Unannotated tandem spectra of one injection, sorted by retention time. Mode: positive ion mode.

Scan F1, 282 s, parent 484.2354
strong (>30%): 196.1125 197.1183
medium (5-30%): 198.1220
weak (<5%): 182.0961 183.1016

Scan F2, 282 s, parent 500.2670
strong (>30%): 197.1186 210.1284 211.1344
medium (5-30%): 196.1125 212.1378 500.2666
weak (<5%): 198.1220 485.2435

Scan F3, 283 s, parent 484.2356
strong (>30%): 196.1125 197.1183
medium (5-30%): 198.1216
weak (<5%): 180.0831 181.0880 182.0960 183.1025 199.1241 317.0642 429.2305 465.2584

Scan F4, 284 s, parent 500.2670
strong (>30%): 196.1129 197.1187 210.1286 211.1345
medium (5-30%): 212.1382 500.2666
weak (<5%): 198.1229 211.1005 484.2388 485.2430

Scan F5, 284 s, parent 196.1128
strong (>30%): 154.0786 181.0887 196.1119
medium (5-30%): 107.0498 135.0420 152.0631 153.0726 155.0860 165.0714 166.0747 167.0861 168.0932 180.0813 182.0919 194.0973
weak (<5%): 112.9929 115.0549 128.0609 135.0866 149.1075 152.1044 154.1193 156.0877 160.9802 169.0648 169.0985 177.0707 179.0747 183.1003

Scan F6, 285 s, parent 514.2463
strong (>30%): 182.0966 224.1077 225.1134
medium (5-30%): 183.1024 184.0869 196.1135 210.1288 211.1348 226.1170
weak (<5%): 197.1174 227.1186 413.2699 414.2671

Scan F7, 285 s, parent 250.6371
strong (>30%): 196.1127 197.1189
medium (5-30%): 81.0705 177.0772 182.0959 183.1069 195.1033 198.1206 211.1343
weak (<5%): 79.0567 85.0273 107.0875 135.0780 145.0483 147.0459 147.0669 149.0431 153.0225 153.0633 154.0776 158.0773 158.0965 162.0566 163.0915 165.0774 170.0941 171.0819 176.0755 180.0815 184.1141 185.0881 197.1937 202.0855 209.1224 210.1252 223.1477

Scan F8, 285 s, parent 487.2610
strong (>30%): 196.1130 197.1189
medium (5-30%): 198.1223
weak (<5%): 181.0892 182.0955 199.1251

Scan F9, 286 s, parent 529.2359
strong (>30%): 224.1074 225.1149 240.1027 241.1093
medium (5-30%): 182.0974 183.1029 196.1125 197.1174 210.1248 226.1161
weak (<5%): 107.0856 146.0566 156.0769 159.1157 167.0676 184.0875 194.1012 198.0908 199.0997 210.0939 211.0957 237.1087 240.1383 242.1150 243.1244 243.2122 270.1096 325.1664 329.1826 331.0823 334.1707 442.2431 456.3134 511.3062 513.3487 527.2874

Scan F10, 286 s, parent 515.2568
strong (>30%): 182.0975 183.1035 224.1087 225.1142
medium (5-30%): 145.1016 161.1321 183.0852 196.1133 197.1176 210.0895 210.1290 211.0957 211.1335 226.1188 513.3181
weak (<5%): 114.0691 119.0862 135.1165 137.0484 159.1154 171.1164 178.0858 179.1071 184.0835 184.1060 185.0891 225.1536 276.0879 339.2692 402.1035 409.1825 414.2734 425.3098 448.2630 461.2388 480.3233

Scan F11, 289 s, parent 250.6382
strong (>30%): 98.0560 196.1136 197.1196
medium (5-30%): 106.0707 166.0767 172.0404 198.1233 210.1293 211.1353 214.1227
weak (<5%): 81.0698 99.0604 109.0652 116.0521 144.0448 146.0609 155.0850 156.0835 162.0581 163.0625 164.0658 165.0719 167.0835 168.0879 173.0442 181.0910 182.0957 183.1048 188.0353 194.0957 195.1033 199.0750 200.0705 209.1196 212.1407 213.1156

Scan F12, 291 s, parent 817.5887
strong (>30%): 355.2658 373.2765
medium (5-30%): 337.2542 356.2691 374.2805
weak (<5%): 147.1163 149.1341 159.1185 160.1199 161.1344 173.1338 175.1498 181.1230 193.1228 195.1386 199.1493 207.1420 213.1632 235.1699 241.1960 245.1578 247.1709 255.2129 259.1737 273.1873 313.2188 319.2442 338.2577 343.2646 353.2518 357.2717 371.2619 375.2856 391.2872

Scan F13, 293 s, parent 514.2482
strong (>30%): 224.1081 225.1144
medium (5-30%): 182.0981 183.0827 183.1033 184.0874 226.1181
weak (<5%): 159.1172 185.0921 196.1138 197.1202 211.1010 211.1336 212.1067 447.2523 448.2468 465.2546 466.2597

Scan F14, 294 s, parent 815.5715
strong (>30%): 353.2497 355.2651 371.2599 373.2758 389.2716
medium (5-30%): 245.1547 271.1710 317.2291 335.2394 336.2430 337.2540 354.2531 356.2688 372.2645 374.2789 390.2749 407.2816
weak (<5%): 159.1166 161.1363 193.1241 199.1490 225.1637 227.1438 235.1482 243.1416 246.1592 253.1601 272.1747 285.1880 297.1857 307.2450 319.2422 338.2590 357.2730 391.2839 408.2847

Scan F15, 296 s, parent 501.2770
strong (>30%): 196.1130 197.1184 210.1290 211.1346 501.2774
medium (5-30%): 198.1227 210.0928 211.0988 212.1383
weak (<5%): 133.1041 149.1375 159.1218 175.1507 181.0878 183.1023 212.1031 427.2070 481.2419 486.2570 487.2587 498.2631 499.2600

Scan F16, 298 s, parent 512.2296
strong (>30%): 224.1079 225.1136
medium (5-30%): 182.0966 183.0812 183.1013 184.0880 226.1182
weak (<5%): 185.0884 196.1128 197.1172 210.1313 211.1000 211.1358 429.2314 447.2439 465.2558 483.2596 496.2447

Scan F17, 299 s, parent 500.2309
strong (>30%): 210.0918 210.1285 211.0981 211.1346
medium (5-30%): 183.1034 196.1127 197.1195 212.1014 212.1375
weak (<5%): 145.1024 173.1337 182.0978 183.0833 184.0871 187.1488 198.1228 213.1430 498.2513

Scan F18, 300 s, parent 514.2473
strong (>30%): 224.1078 225.1137
medium (5-30%): 182.0968 183.0810 183.1007 184.0872 210.1277 211.1347 226.1167 447.2457 448.2445 465.2532 466.2615 483.2646
weak (<5%): 151.0392 161.0920 176.0700 185.0891 196.1129 197.1206 212.1391 254.1180 255.1285 283.1188 355.2666 356.2672 411.2274 412.2242 429.2317 430.2307 446.2045 467.2574 484.2725 511.2628 512.2675 512.3086

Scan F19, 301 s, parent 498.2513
strong (>30%): 210.1286 211.1346
medium (5-30%): 196.1124 197.1189 212.1389
weak (<5%): 195.1019 198.1234 210.0951 304.1730 464.2830 465.2178 498.2522

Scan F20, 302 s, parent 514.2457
strong (>30%): 224.1077 225.1136
medium (5-30%): 182.0968 183.1029 184.0861 226.1171
weak (<5%): 159.0676 185.0896 196.1116 227.1240 465.2572 483.2605

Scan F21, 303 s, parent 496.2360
strong (>30%): 210.1284 211.1345
medium (5-30%): 196.1125 197.1189
weak (<5%): 212.1391 371.1774 372.1813 484.2364

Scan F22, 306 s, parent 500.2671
strong (>30%): 196.1125 197.1187 211.1350
medium (5-30%): 198.1223 210.1284 212.1375
weak (<5%): 159.1153 161.1339 182.0934 183.1124 201.1645 213.1452 215.1788 228.1026 229.1129 229.1590 274.1411 463.2409 464.2838

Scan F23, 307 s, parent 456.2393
strong (>30%): 182.0964 183.1026
medium (5-30%): 184.1068
weak (<5%): 149.0994 180.0815 181.0886 189.1626 201.1620 211.1491

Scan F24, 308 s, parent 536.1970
strong (>30%): 182.0960 183.1024 263.0602
medium (5-30%): 184.1067 262.0534 264.0637
weak (<5%): 104.1307 128.0681 151.0756 155.0834 159.0662 166.0554 182.1262 185.1470 194.0958 197.1170 235.1450 236.1518 265.0513 282.1157 392.3079 467.2344 501.3192 518.3193 533.3479

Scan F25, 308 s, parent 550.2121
strong (>30%): 195.1035 196.1108 276.0698 277.0749
medium (5-30%): 194.0963 197.1155 213.1111 278.0782
weak (<5%): 146.0629 147.1145 159.0739 163.1474 177.0782 179.0921 182.0939 183.1005 198.1084 203.1799 209.1299 212.1086 239.1166 252.1080 277.1761 278.1419 279.0693 279.0962 323.1738 375.1862 497.3466 515.3368 530.2015

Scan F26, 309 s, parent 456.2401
strong (>30%): 182.0962 183.1025
medium (5-30%): 184.1065
weak (<5%): 131.0855 145.1015 149.0962 159.1153 166.0720 180.0815 181.0878 182.0661 182.1358 187.1570 195.0994 196.1114 197.1124 197.1361 201.1650 335.1931 336.1913 353.2039

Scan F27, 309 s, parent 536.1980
strong (>30%): 182.0983 183.1024 263.0579
medium (5-30%): 184.1044 262.0529 264.0609 463.2351 481.2444
weak (<5%): 123.1162 128.0700 150.0568 165.0779 175.0624 178.0831 184.0783 189.1651 194.0928 201.1635 202.1310 225.1140 236.1514 243.0464 272.1486 332.1949 339.2622 397.1693 399.1917 406.0186 440.3158 445.2235 446.2352 455.3109 463.7481 464.2344 502.2174 534.3298

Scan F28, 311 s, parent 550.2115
strong (>30%): 195.1037 196.1109 276.0683 277.0746
medium (5-30%): 194.0970 197.1147 210.1268 213.1160 278.0776 548.3209
weak (<5%): 140.0678 167.1189 183.1039 195.0681 200.0805 203.1742 206.0966 212.1066 212.1278 228.0998 262.0503 262.0967 276.1088 277.1211 279.0779 285.1077 289.1068 402.2120 412.2825 431.2704 459.1998 461.2028 469.2381 481.2475 516.6112 547.3726

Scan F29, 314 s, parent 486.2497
strong (>30%): 196.1121 197.1180
medium (5-30%): 198.1227
weak (<5%): 133.1004 159.1164 173.1303 176.0727 177.0771 182.0959 183.1017 184.1109 187.1490 217.1589 486.2467

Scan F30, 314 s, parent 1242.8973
strong (>30%): 355.2646 373.2738 426.3217 817.5809
medium (5-30%): 356.2649 374.2765 391.2810 427.3233 431.2758 799.5745 818.5858 839.5615
weak (<5%): 110.0698 126.0574 129.1044 136.0742 138.0554 145.0951 337.2627 357.2734 375.2786 392.2950 428.3231 449.2856 468.2389 491.2230 710.3480 781.5594 800.5689 819.5920 834.4187 834.6044 835.6143 891.0912 1043.5237 1078.2695

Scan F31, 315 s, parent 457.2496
strong (>30%): 182.0963 183.1022
medium (5-30%): 184.1062
weak (<5%): 105.0692 107.0850 135.0784 147.1149 165.0700 175.1483 178.0848 179.0899 181.0874 187.1478 207.1218

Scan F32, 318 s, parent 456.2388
strong (>30%): 182.0961 183.1023
medium (5-30%): 184.1053
weak (<5%): 181.0856

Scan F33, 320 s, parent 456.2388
strong (>30%): 182.0962 183.1022
medium (5-30%): 184.1057

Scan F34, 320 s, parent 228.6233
strong (>30%): 165.0704 166.0758 182.0968 183.1021
medium (5-30%): 146.0587 147.0450 156.0444 163.0598 167.0802 174.0551 181.0848 184.1054 198.0660 199.0739
weak (<5%): 93.0564 116.0589 117.0558 119.0705 129.0298 130.0691 131.0646 134.0605 141.0700 142.0772 144.0557 156.0825 162.0541 164.0772 168.0809 169.0659 169.0847 175.0535 180.0824 185.0932 205.0864 210.1380

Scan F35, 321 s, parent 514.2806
strong (>30%): 212.1068 213.1131 226.1225 227.1292 514.2806
medium (5-30%): 211.1008 214.1166 228.1321 499.2563
weak (<5%): 184.0877 196.1084 197.1193 210.0962 210.1253 224.1064 225.1144 229.1370 241.1435 356.1482 357.1539 372.1754 387.1790 388.1789 389.1804 425.1937 498.2511 498.3166 500.2584 501.2702

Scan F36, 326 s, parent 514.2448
strong (>30%): 211.1345 224.1066 225.1122
medium (5-30%): 182.0960 183.0816 183.1017 184.0861 184.1045 196.1124 197.1173 210.1270 212.1376 226.1160
weak (<5%): 145.0975 171.0788 178.0896 180.0804 198.1287 203.1821 212.1052 213.1406 217.1434 227.1227 240.1367 253.1401 256.1351 257.1402 271.0824 274.1435 429.2292 465.2475 496.2689 497.2812 498.2804 511.2904

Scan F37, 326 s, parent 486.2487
strong (>30%): 212.1066 213.1126
medium (5-30%): 146.0594 197.0835 198.0894 214.1159 274.1433
weak (<5%): 83.0861 147.0623 164.0700 169.0877 170.0943 184.1113 185.1189 215.1201 230.1538 238.1221 256.1324 275.1463 486.2468

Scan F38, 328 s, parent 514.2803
strong (>30%): 210.1274 211.1338
medium (5-30%): 196.1113 197.1175 212.1372 514.2786
weak (<5%): 198.1221 224.1055 225.1117

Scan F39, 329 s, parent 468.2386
strong (>30%): 196.1118 197.1179
medium (5-30%): 183.1025 198.1219
weak (<5%): 109.0646 181.0871 182.0958 468.2369

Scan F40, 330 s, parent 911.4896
strong (>30%): 409.1619
medium (5-30%): 410.1649 413.2671 525.3199
weak (<5%): 120.0801 129.1028 136.0770 159.0902 187.0694 196.1197 197.1178 201.0849 201.1251 205.0888 213.0473 213.0880 216.0952 241.0762 285.1482 373.1863 400.1853 409.2820 411.1710 411.2501 468.3406 525.2587 526.3129 821.5200 862.7869

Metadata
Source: Mus musculus
Instrument: impact
This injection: material: caecum tissue; method: C18 RP-UHPLC, Bruker Maxis Impact, positive ESI; extract: methanol-water (1:1); health: healthy
Dataset: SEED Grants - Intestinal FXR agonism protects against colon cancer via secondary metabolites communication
